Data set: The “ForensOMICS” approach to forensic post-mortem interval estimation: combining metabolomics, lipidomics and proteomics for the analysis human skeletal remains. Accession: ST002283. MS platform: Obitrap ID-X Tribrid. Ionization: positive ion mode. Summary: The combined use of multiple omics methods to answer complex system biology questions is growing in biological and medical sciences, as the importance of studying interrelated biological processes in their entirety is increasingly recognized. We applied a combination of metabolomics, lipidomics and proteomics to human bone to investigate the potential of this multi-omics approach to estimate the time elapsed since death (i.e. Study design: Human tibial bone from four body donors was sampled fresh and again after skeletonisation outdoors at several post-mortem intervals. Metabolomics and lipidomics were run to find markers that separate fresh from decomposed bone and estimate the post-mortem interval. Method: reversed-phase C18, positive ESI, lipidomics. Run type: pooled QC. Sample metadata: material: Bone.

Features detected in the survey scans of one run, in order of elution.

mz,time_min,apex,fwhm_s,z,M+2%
1081.8027,0.79,7.2e5,5,-,-
735.0245,0.79,6.9e5,5,-,-
888.1128,0.79,5.4e5,6,-,-
585.4434,0.79,4.8e5,5,-,-
1009.7462,0.79,4.8e5,4,-,-
651.1229,0.86,6.9e5,20,-,-
535.9031,0.97,2.2e6,2,-,-
690.4965,0.97,2.0e6,7,1,-
858.1019,0.97,1.7e6,7,-,-
621.7718,0.97,1.4e6,3,-,-
505.8928,0.97,1.4e6,7,2,-
553.7263,0.97,1.3e6,7,-,-
756.5358,0.97,1.3e6,6,-,-
580.4309,0.97,1.2e6,3,2,-
568.7360,0.97,1.1e6,3,-,-
519.0440,0.97,1.1e6,7,-,-
524.3758,0.97,1.1e6,3,3,-
422.3857,0.97,9.3e5,5,1,-
558.4176,0.97,9.2e5,5,-,-
378.3596,0.97,8.9e5,5,1,-
452.3962,0.97,8.9e5,3,-,-
615.4875,0.97,8.8e5,3,-,-
844.0863,0.97,8.6e5,18,-,-
665.4208,0.97,8.6e5,7,1,-
408.3699,0.97,8.3e5,3,-,-
651.4568,0.97,8.2e5,3,-,-
496.4225,0.97,7.9e5,6,1,-
800.5622,0.97,7.8e5,12,-,-
612.7625,0.97,7.5e5,2,3,-
597.7524,0.97,7.4e5,5,3,-
607.7650,0.97,7.3e5,5,-,-
483.4102,0.97,7.0e5,7,-,-
728.5899,0.97,6.7e5,13,-,-
673.4974,0.97,6.4e5,7,2,-
470.3518,0.97,6.4e5,2,-,-
627.4380,0.97,6.3e5,2,-,-
629.4710,0.97,5.9e5,6,2,-
554.3940,0.97,5.9e5,2,-,-
601.4720,0.97,5.5e5,4,-,-
744.5845,0.97,5.5e5,5,-,-
364.3433,0.97,5.3e5,3,-,-
513.8439,0.97,5.3e5,9,-,-
815.0791,0.97,5.3e5,9,-,-
534.7225,0.97,4.9e5,3,-,-
672.4909,0.97,4.9e5,6,-,-
739.5380,0.97,4.8e5,3,-,-
528.4077,0.98,8.2e5,6,-,-
637.1163,0.98,7.1e5,3,-,-
508.3273,0.98,6.4e5,8,-,-
540.4120,0.98,6.3e5,6,1,-
753.4733,0.98,6.1e5,6,-,-
513.4206,0.98,5.6e5,5,-,-
594.9482,0.98,5.5e5,4,-,-
523.3371,0.98,5.0e5,6,-,-
731.4602,1.01,7.3e5,11,2,-
905.6976,1.01,6.1e5,27,-,-
612.4283,1.01,6.1e5,14,-,-
628.5008,1.01,6.0e5,14,-,-
645.4983,1.01,4.9e5,5,-,-
1168.8520,1.07,8.1e5,5,1,-
772.6160,1.07,7.0e5,14,-,-
923.6395,1.07,6.4e5,11,1,-
1140.8204,1.07,5.9e5,5,-,-
510.4380,1.07,5.1e5,3,-,-
880.1151,1.08,1.0e6,25,-,-
1080.7995,1.08,9.4e5,5,-,-
902.1284,1.08,8.5e5,14,1,-
1125.8287,1.08,5.4e5,5,-,-
1096.7945,1.08,5.3e5,3,-,-
668.9856,1.08,5.1e5,8,-,-
1184.8467,1.08,4.9e5,5,1,-
964.7156,1.10,6.6e5,5,-,-
513.8440,1.43,6.6e5,6,-,-
1096.7946,1.47,7.4e5,6,-,-
1125.8302,1.47,7.4e5,4,1,-
1037.7757,1.47,6.9e5,5,1,-
1052.7684,1.47,6.5e5,13,-,-
552.3530,1.51,9.4e5,8,3,-
1169.8561,1.51,7.4e5,10,-,-
626.3993,1.51,7.0e5,3,-,-
567.6975,1.51,5.8e5,8,-,-
886.0527,1.51,5.4e5,6,-,-
1097.7978,1.51,5.1e5,3,-,-
567.0286,1.52,1.0e6,8,3,-
596.3794,1.52,9.5e5,6,-,-
581.7043,1.53,7.7e5,6,3,-
1168.8522,1.54,1.0e6,5,-,-
508.3271,1.54,9.7e5,7,3,-
1124.8256,1.54,9.0e5,5,-,-
841.5254,1.54,8.8e5,6,2,-
611.0547,1.54,6.5e5,7,-,-
1140.8210,1.54,5.6e5,8,-,-
864.0399,1.54,5.1e5,7,-,-
775.4862,1.54,1.3e6,7,2,-
1080.7992,1.54,1.2e6,5,1,-
582.3730,1.54,5.5e5,7,-,-
1184.8471,1.54,5.4e5,9,-,-
694.4237,1.55,6.9e5,5,2,-
650.3973,1.55,6.0e5,6,2,-
523.0025,1.56,1.1e6,8,3,-
493.6519,1.56,9.2e5,6,3,-
974.5021,1.56,5.2e5,4,-,-
643.4077,1.57,2.1e6,6,2,-
709.4470,1.57,1.9e6,6,2,-
731.4602,1.57,1.9e6,7,2,-
665.4209,1.57,1.7e6,8,2,-
599.3811,1.57,1.6e6,4,2,-
753.4733,1.57,1.5e6,7,2,-
797.4990,1.57,1.1e6,7,2,-
537.6777,1.57,1.1e6,6,3,-
819.5125,1.57,1.1e6,9,2,-
672.4108,1.57,8.8e5,5,-,-
776.4893,1.57,8.6e5,4,-,-
628.3843,1.57,8.4e5,5,2,-
584.3580,1.57,8.2e5,4,-,-
716.4364,1.57,7.3e5,4,-,-
596.7137,1.57,7.2e5,7,-,-
511.3286,1.57,7.0e5,5,2,-
863.5384,1.57,6.6e5,6,-,-
626.0645,1.57,5.6e5,8,-,-
621.3944,1.58,1.9e6,5,2,-
555.3549,1.58,1.0e6,4,2,-
577.3680,1.58,8.5e5,6,2,-
489.3160,1.58,8.0e5,5,-,-
606.3710,1.58,7.2e5,3,2,-
478.9765,1.58,6.8e5,9,3,-
791.4045,1.58,5.4e5,7,-,-
630.3478,1.58,5.1e5,6,2,-
784.4907,1.59,7.4e5,4,-,-
828.5183,1.59,6.0e5,4,-,-
464.3010,1.59,6.0e5,8,3,-
865.5971,1.59,5.4e5,5,-,-
696.4389,1.60,1.5e6,6,1,-
740.4657,1.60,9.0e5,6,-,-
533.3416,1.60,8.3e5,5,2,-
562.3443,1.60,7.0e5,6,2,-
625.7301,1.60,6.7e5,4,-,-
680.3754,1.60,5.6e5,4,-,-
879.6127,1.62,8.6e5,5,-,-
708.3724,1.62,7.5e5,2,-,-
883.4339,1.62,6.0e5,5,-,-
467.3024,1.62,5.9e5,6,2,-
469.2420,1.62,5.6e5,4,-,-
770.3854,1.62,5.5e5,5,-,-
663.3473,1.62,5.3e5,5,-,-
651.3480,1.62,5.2e5,6,-,-
710.3844,1.62,5.1e5,4,-,-
595.3233,1.62,5.1e5,6,-,-
445.2897,1.62,5.0e5,7,-,-
607.4311,1.63,7.1e5,3,-,-
604.3541,1.63,6.4e5,3,-,-
722.3853,1.63,5.9e5,4,-,-
679.3454,1.63,5.7e5,4,-,-
609.3408,1.63,5.7e5,5,-,-
692.3752,1.63,5.5e5,6,-,-
497.2734,1.63,5.0e5,4,-,-
511.2526,1.63,4.9e5,6,-,-
866.0990,1.63,4.8e5,8,-,-
495.2580,1.64,7.6e5,5,-,-
616.3099,1.64,4.8e5,3,-,-
365.1070,1.65,2.1e6,5,-,-
371.2292,1.65,2.0e6,4,-,-
415.2555,1.65,6.7e5,4,-,-
382.2102,1.65,6.4e5,3,-,-
580.3097,1.65,6.4e5,2,-,-
467.2628,1.65,5.3e5,5,-,-
492.2457,1.65,5.2e5,5,-,-
447.2345,1.66,8.3e5,2,-,-
490.3240,1.66,5.5e5,3,-,-
453.2115,1.67,2.4e6,2,-,-
409.1852,1.67,2.3e6,2,-,-
569.3149,1.67,1.9e6,3,-,-
365.1589,1.67,1.9e6,2,-,-
497.2378,1.67,1.5e6,3,-,-
419.1918,1.67,1.2e6,4,-,-
520.3158,1.67,1.0e6,5,-,-
481.2435,1.67,1.0e6,4,-,-
437.2193,1.67,9.8e5,2,-,-
541.2634,1.67,9.6e5,2,1,-
487.3621,1.67,9.4e5,2,-,-
443.3363,1.67,8.8e5,2,-,-
613.3405,1.67,7.9e5,3,-,-
376.1972,1.67,7.7e5,4,-,-
489.2453,1.67,7.6e5,3,-,-
434.2028,1.67,7.6e5,3,-,-
525.2691,1.67,6.9e5,5,-,-
402.2713,1.67,6.7e5,2,-,-
630.3233,1.67,5.8e5,6,-,-
575.4147,1.67,5.8e5,2,-,-
475.2661,1.67,5.7e5,5,-,-
473.3470,1.67,5.5e5,4,-,-
517.2763,1.67,5.2e5,4,-,-
412.2207,1.67,5.0e5,6,-,-
503.2615,1.67,5.0e5,5,-,-
475.2294,1.67,5.0e5,5,-,-
448.2188,1.67,4.9e5,5,-,-
434.2390,1.68,4.8e5,3,-,-
397.2096,1.69,6.4e5,5,-,-
533.2716,1.69,5.2e5,4,-,-
377.1812,1.72,1.3e6,5,-,-
